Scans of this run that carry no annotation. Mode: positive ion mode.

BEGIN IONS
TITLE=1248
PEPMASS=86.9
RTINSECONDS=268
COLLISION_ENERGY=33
69.0 1
87.0 100
END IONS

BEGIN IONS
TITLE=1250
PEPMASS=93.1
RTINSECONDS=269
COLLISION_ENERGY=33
60.9 3
93.0 100
END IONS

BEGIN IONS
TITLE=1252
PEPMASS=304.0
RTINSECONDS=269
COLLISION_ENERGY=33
199.2 23
285.1 7
286.4 37
287.0 100
END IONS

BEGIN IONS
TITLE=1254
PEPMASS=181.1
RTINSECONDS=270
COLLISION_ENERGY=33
132.0 4
133.0 61
133.9 100
135.0 19
149.0 5
161.9 5
163.0 24
163.9 3
END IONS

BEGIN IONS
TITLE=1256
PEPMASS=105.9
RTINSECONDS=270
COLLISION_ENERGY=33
59.9 2
72.9 1
76.9 1
87.1 1
88.0 3
88.9 1
106.0 100
END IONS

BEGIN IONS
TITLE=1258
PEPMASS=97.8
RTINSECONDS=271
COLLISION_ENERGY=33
54.9 2
68.8 3
94.9 1
97.9 100
END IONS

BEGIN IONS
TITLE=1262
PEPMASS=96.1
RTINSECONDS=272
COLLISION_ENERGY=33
95.0 33
95.9 100
END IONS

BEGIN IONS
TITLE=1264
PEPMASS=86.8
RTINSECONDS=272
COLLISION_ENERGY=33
69.0 1
86.9 100
END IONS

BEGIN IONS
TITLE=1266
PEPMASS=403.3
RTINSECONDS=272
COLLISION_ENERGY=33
190.1 18
234.0 64
313.3 16
356.4 8
357.2 58
358.3 15
359.3 27
384.2 10
385.2 100
386.2 17
END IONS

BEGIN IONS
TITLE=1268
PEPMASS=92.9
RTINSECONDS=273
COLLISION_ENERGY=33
60.8 3
93.0 100
END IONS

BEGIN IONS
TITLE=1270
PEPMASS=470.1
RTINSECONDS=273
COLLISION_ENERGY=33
453.4 100
END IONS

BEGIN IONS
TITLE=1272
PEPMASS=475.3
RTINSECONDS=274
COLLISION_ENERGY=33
309.3 14
331.5 16
347.3 58
405.4 13
428.1 24
431.3 36
432.4 14
456.5 38
457.4 100
458.4 23
END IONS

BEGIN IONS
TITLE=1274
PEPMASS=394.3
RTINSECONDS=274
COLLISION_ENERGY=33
191.1 11
209.1 78
377.1 100
END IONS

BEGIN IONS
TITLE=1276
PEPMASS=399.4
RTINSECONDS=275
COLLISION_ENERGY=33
211.4 32
269.3 31
325.3 81
339.4 54
340.4 75
353.2 35
355.1 47
366.6 38
380.8 100
381.6 57
END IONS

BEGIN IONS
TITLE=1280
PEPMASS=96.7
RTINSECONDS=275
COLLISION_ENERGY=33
95.8 100
96.9 55
END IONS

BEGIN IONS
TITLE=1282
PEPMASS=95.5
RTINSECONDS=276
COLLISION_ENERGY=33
62.0 1
69.0 1
95.9 100
END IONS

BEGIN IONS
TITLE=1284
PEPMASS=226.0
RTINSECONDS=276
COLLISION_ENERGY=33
209.2 100
END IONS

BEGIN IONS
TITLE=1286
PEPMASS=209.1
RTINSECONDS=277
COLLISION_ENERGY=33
132.9 14
134.0 100
135.0 55
136.0 8
END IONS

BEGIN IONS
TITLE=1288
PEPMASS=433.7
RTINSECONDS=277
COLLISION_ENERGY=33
306.3 39
321.2 21
372.5 23
379.0 27
393.3 22
397.2 46
412.1 31
414.7 50
415.4 100
416.4 75
END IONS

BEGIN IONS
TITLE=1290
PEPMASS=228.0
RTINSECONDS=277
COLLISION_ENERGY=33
210.1 100
211.1 5
END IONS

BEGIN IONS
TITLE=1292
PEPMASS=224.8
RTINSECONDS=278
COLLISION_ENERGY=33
105.0 11
147.0 9
165.1 16
178.1 15
179.2 10
181.1 10
192.2 8
197.1 16
207.0 38
208.1 100
END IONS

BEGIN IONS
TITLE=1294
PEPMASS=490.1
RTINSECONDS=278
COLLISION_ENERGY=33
473.2 100
END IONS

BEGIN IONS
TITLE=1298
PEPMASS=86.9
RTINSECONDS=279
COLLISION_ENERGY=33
68.9 1
87.0 100
END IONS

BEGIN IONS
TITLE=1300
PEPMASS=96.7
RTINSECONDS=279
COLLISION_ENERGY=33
69.0 1
96.9 100
END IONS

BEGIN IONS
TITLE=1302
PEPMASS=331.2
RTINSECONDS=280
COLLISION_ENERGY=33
121.9 9
264.2 5
284.3 8
285.2 8
294.1 5
298.3 10
299.3 11
312.2 21
313.2 43
314.2 100
END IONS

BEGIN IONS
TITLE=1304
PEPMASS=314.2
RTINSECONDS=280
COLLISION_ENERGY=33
133.1 6
134.1 42
135.0 50
191.2 5
192.1 100
193.1 37
282.3 3
END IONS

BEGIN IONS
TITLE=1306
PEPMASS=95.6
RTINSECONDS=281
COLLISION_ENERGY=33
95.0 53
95.9 100
END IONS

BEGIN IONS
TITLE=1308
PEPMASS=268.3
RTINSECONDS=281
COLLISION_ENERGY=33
225.3 18
240.2 24
241.2 24
249.2 56
250.2 67
251.3 80
252.2 100
253.2 48
264.1 30
265.2 45
END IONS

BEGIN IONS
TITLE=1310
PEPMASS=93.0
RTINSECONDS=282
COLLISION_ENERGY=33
60.0 1
60.9 6
93.0 100
END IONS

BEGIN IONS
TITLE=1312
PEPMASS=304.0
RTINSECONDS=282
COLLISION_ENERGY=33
199.1 17
285.4 5
286.8 100
END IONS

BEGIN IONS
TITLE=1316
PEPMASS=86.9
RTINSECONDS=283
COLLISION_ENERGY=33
69.0 1
86.9 100
END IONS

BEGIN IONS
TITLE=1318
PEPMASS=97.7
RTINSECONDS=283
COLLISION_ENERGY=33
55.0 2
68.9 3
97.9 100
END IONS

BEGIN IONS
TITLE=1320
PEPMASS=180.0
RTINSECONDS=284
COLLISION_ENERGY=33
132.1 28
133.0 89
134.1 59
135.0 8
146.9 8
147.9 8
151.0 15
161.1 13
162.4 46
163.2 100
END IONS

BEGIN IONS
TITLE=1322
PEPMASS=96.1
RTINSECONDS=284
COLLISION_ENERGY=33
94.9 31
95.9 100
END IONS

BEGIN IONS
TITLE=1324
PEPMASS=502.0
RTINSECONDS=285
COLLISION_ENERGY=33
229.2 4
259.3 7
269.4 33
287.3 100
305.2 17
431.3 4
449.3 13
467.1 8
469.4 5
484.3 7
END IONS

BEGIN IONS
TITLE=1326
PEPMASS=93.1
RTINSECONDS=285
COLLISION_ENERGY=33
61.0 1
74.9 1
93.1 100
END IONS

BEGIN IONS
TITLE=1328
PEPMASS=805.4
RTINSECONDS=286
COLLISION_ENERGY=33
611.4 73
643.3 100
772.7 17
773.4 88
END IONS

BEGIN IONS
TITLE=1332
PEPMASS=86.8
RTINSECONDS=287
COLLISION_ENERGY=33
68.9 1
86.9 100
END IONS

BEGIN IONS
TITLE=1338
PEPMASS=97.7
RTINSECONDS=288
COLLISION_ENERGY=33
54.9 2
68.9 3
98.0 100
END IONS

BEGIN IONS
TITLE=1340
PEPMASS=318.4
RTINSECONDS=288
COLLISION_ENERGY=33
256.3 100
257.3 16
300.4 10
END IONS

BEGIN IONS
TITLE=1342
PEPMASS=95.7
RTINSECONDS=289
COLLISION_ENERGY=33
67.0 1
95.8 100
END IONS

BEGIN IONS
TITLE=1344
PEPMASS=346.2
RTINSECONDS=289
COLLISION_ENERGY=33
155.0 4
172.9 13
195.1 12
212.9 100
235.2 3
275.2 56
293.2 64
310.5 4
311.2 32
END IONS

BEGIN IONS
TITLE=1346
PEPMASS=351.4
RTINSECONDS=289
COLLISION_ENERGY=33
235.1 45
253.2 15
281.3 62
282.4 8
315.3 10
333.2 100
334.3 19
END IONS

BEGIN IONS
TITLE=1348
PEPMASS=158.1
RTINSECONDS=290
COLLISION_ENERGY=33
56.9 3
102.0 76
103.0 3
115.9 5
158.1 100
END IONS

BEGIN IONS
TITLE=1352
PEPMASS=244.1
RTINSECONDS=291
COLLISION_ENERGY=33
226.2 100
END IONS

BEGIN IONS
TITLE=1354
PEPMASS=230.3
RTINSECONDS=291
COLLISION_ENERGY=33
212.2 100
213.3 20
END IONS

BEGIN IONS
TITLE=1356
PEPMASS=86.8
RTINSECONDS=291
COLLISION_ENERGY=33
85.9 70
86.9 100
END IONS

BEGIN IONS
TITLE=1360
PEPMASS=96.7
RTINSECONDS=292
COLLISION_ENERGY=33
95.8 100
96.9 51
END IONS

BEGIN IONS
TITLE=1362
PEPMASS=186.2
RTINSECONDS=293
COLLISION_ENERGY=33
56.8 75
71.0 100
85.0 61
98.9 8
110.0 5
112.9 4
153.8 4
167.1 7
168.2 6
169.1 11
END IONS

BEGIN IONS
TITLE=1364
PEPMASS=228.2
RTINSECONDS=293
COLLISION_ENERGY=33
95.0 3
97.0 4
109.1 3
147.0 3
151.1 3
159.0 4
175.0 52
193.2 100
210.2 36
211.1 73
END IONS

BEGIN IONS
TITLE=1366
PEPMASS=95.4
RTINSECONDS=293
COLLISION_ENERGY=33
95.0 64
95.9 100
END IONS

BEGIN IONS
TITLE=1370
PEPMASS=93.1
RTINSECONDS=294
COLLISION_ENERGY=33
60.8 4
75.0 3
92.9 100
END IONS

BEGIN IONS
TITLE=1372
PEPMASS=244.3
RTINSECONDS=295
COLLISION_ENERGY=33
84.9 15
107.9 8
175.0 9
199.0 6
211.1 8
212.1 8
214.9 12
225.2 19
226.3 100
227.3 50
END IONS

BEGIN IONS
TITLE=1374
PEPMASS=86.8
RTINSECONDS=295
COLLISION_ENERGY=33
58.9 1
68.9 1
86.8 100
END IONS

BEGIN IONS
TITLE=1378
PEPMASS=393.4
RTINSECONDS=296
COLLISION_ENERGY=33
361.4 100
362.4 18
END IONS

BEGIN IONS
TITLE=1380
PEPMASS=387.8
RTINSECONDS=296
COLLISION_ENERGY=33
241.0 20
269.1 27
270.5 15
287.2 35
313.2 8
351.3 25
355.3 9
369.2 100
370.3 29
371.4 25
END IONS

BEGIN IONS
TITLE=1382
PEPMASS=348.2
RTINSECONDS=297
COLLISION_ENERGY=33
172.9 4
195.1 16
212.9 100
295.2 18
313.0 10
END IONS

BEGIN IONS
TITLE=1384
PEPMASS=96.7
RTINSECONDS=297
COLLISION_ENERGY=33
95.9 100
96.9 39
END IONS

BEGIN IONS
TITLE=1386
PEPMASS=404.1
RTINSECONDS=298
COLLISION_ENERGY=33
387.2 100
END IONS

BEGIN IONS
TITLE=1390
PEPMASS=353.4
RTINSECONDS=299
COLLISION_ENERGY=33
195.1 36
235.1 15
253.2 8
317.3 12
318.2 4
324.5 6
325.3 14
326.3 4
335.3 100
336.2 14
END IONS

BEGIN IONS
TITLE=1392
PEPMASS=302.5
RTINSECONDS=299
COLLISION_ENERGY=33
102.0 5
106.1 9
258.4 5
284.4 100
285.3 16
END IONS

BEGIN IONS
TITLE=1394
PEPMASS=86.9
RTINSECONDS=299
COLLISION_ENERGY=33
68.9 1
86.9 100
END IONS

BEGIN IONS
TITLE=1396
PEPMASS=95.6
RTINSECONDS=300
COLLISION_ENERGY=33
95.0 37
95.9 100
END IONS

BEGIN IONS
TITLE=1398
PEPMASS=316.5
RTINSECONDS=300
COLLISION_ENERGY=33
105.9 100
107.1 5
280.4 13
281.4 3
298.3 74
299.4 15
END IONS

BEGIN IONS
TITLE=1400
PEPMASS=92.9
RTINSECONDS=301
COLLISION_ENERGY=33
60.9 3
92.9 100
END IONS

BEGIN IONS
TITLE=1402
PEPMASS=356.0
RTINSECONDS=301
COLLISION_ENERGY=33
161.1 6
179.2 3
195.0 12
197.0 100
303.3 18
309.3 4
320.8 9
321.4 16
337.5 19
338.2 57
END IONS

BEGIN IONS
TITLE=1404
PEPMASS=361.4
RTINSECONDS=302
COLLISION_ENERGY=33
219.1 89
220.1 11
298.4 56
299.6 14
315.3 3
343.1 100
344.3 20
END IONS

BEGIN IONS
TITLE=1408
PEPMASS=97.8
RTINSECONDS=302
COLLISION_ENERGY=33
69.1 2
70.0 1
95.0 1
97.9 100
END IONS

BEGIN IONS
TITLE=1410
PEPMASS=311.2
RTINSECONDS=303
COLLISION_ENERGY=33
237.1 31
255.1 44
293.1 100
END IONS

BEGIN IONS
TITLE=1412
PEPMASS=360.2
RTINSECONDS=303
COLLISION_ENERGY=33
153.1 62
172.9 17
219.2 100
227.2 71
275.3 73
293.2 56
307.4 66
325.2 42
342.7 22
343.3 58
END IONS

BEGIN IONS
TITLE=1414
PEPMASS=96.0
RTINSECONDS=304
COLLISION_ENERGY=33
95.0 21
95.9 100
END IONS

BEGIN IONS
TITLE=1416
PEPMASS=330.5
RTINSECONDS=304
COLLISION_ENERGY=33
102.1 4
106.0 7
268.4 6
276.3 20
277.3 3
286.4 5
294.2 37
295.2 5
312.4 100
313.4 23
END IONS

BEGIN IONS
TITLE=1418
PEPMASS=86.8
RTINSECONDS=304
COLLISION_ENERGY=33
69.0 1
86.9 100
END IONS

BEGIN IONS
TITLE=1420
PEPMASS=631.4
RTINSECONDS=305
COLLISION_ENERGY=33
381.2 4
469.3 100
470.3 21
END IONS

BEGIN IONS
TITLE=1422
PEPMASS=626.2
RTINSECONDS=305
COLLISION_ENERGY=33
239.0 5
253.2 4
341.0 19
428.3 8
429.0 100
464.2 4
END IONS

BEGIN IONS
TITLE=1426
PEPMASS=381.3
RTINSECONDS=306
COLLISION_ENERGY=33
309.2 12
334.3 12
335.2 100
336.2 20
END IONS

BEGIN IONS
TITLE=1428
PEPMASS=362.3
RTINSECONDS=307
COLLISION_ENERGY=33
155.1 22
227.2 100
289.2 7
295.3 12
303.2 7
309.2 7
315.4 4
343.3 14
344.4 7
345.4 8
END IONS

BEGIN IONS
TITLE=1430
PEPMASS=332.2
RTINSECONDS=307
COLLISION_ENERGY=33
149.0 12
314.9 100
END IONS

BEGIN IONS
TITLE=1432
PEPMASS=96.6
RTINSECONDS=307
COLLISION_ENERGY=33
67.9 1
68.9 1
88.0 1
96.8 100
END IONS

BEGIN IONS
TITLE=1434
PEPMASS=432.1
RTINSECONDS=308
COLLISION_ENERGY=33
415.2 100
END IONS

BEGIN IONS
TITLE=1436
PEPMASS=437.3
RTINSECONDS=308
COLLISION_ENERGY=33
209.0 4
242.9 3
303.2 100
304.3 15
377.3 5
407.4 10
418.6 7
419.3 14
420.3 6
END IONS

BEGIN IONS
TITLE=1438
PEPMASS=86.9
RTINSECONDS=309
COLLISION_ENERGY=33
85.9 25
86.9 100
END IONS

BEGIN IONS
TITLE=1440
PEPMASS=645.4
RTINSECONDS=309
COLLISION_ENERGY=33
381.2 3
483.3 100
484.4 20
END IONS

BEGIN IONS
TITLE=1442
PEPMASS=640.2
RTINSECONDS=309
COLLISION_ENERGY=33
253.0 8
341.0 11
355.0 10
442.3 18
443.0 100
478.1 5
END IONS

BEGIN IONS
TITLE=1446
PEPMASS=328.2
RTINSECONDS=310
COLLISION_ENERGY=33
145.1 3
155.0 15
171.1 6
173.0 18
235.2 10
239.3 15
257.2 15
275.3 100
293.2 36
310.3 5
END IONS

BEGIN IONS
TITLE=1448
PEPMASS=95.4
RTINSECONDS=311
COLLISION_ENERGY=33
94.0 21
95.0 100
END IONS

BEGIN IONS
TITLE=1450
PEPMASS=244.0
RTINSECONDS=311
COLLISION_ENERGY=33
151.2 4
153.1 18
190.5 17
191.1 100
208.0 14
209.2 10
225.8 36
227.0 5
END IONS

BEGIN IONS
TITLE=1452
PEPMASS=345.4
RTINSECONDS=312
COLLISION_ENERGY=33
219.0 6
247.4 14
277.3 5
303.3 6
309.1 11
313.2 8
316.4 5
326.6 30
327.3 100
328.2 25
END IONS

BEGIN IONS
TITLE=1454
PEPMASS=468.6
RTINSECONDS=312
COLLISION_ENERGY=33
311.4 21
312.5 5
328.5 11
367.2 4
368.5 100
369.5 20
381.4 17
412.4 4
END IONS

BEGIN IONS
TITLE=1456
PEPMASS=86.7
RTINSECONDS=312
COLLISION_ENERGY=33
86.0 23
87.0 100
END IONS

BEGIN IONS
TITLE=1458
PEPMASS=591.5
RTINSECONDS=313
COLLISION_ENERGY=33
183.1 6
324.0 9
428.5 100
429.6 71
471.6 5
487.4 6
507.7 6
544.5 10
573.1 10
574.0 14
END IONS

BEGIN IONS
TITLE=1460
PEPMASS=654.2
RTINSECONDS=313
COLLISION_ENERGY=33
253.0 9
354.9 17
456.3 12
457.2 100
492.3 4
END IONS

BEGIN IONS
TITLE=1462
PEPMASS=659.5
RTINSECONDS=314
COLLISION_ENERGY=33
395.4 5
497.4 100
498.5 23
END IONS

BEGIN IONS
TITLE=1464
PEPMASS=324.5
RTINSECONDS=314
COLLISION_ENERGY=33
99.9 25
113.0 6
221.2 9
280.4 8
286.4 8
287.4 18
288.4 21
305.3 29
306.4 100
307.5 15
END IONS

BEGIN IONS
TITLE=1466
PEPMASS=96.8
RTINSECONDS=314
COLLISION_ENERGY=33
54.9 1
68.9 2
97.0 100
END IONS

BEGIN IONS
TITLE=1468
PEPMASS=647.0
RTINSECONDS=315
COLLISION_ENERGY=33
305.5 4
322.4 12
323.3 100
324.4 94
END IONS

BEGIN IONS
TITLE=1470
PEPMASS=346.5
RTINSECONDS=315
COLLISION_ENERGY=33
213.1 16
243.2 14
283.4 14
296.5 12
303.2 21
309.3 15
311.3 17
327.3 100
328.2 53
329.0 42
END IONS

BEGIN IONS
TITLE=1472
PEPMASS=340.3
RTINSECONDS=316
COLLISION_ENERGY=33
177.2 7
203.1 12
229.3 7
243.2 23
261.3 48
269.2 15
287.3 76
304.5 13
312.3 22
322.2 100
END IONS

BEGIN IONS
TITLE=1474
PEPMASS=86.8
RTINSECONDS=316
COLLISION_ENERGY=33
68.9 1
86.8 100
END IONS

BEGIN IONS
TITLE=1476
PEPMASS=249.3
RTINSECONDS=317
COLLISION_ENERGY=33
193.0 100
194.0 11
END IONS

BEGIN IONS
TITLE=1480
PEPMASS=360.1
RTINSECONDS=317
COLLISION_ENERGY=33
163.1 22
342.3 17
342.9 100
END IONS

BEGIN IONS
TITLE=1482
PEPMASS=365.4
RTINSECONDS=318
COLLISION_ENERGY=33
243.2 100
244.2 11
END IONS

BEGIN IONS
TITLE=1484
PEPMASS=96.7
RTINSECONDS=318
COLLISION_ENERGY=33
95.9 100
96.9 19
END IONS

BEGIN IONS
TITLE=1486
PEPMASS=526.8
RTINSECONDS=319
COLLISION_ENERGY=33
270.3 100
271.3 16
283.4 85
284.4 12
288.4 3
END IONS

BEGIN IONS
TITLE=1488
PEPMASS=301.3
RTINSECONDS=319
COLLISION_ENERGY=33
171.0 7
245.0 100
246.1 8
283.1 6
END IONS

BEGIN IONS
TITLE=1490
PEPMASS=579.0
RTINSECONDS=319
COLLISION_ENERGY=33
301.2 100
END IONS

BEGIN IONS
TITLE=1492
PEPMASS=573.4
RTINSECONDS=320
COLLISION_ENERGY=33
295.2 79
301.1 87
383.4 53
437.0 49
505.1 77
526.4 100
527.4 75
541.6 60
554.5 52
555.3 56
END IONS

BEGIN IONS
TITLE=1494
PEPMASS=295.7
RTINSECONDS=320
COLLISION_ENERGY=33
226.9 100
232.9 26
249.4 4
250.9 13
262.7 5
263.3 12
276.3 13
277.2 69
278.2 7
281.1 4
END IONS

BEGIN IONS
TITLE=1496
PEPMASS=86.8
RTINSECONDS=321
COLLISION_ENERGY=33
86.0 7
86.9 100
END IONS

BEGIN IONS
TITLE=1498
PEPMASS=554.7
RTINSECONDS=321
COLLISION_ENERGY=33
270.4 94
271.3 13
283.4 52
284.5 7
288.6 3
298.3 70
299.3 12
311.4 100
312.5 17
END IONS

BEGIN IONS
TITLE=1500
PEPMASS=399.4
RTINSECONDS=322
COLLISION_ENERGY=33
199.1 28
299.2 100
300.2 7
END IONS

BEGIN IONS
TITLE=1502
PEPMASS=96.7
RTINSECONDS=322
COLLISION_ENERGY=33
69.0 1
96.9 100
END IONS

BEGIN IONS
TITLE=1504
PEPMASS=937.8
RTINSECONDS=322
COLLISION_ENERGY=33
405.3 3
497.5 6
519.5 7
659.6 100
660.6 22
681.6 96
682.7 27
775.7 12
776.8 4
END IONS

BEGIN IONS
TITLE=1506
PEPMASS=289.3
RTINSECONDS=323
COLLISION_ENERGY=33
191.1 4
215.2 5
231.1 17
245.4 6
271.3 100
END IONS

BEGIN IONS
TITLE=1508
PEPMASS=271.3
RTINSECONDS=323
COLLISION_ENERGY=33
147.1 33
161.1 28
173.2 26
175.0 24
177.1 40
187.0 55
189.0 24
201.2 57
215.2 100
229.1 56
END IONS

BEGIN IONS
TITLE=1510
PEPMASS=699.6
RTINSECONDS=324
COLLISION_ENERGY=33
365.2 5
537.4 100
538.6 27
END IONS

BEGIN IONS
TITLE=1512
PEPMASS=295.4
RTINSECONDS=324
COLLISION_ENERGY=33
227.0 4
277.3 100
END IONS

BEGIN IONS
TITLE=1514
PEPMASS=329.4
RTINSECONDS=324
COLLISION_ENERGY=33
311.3 100
312.3 18
END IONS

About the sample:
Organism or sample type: Nicotiana tabacum
Sample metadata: strain: White Burley; material: leaf; method: LC-MS positive ion mode, Thermo LTQ
Study: M-CMV infected Nicotiana tabacum
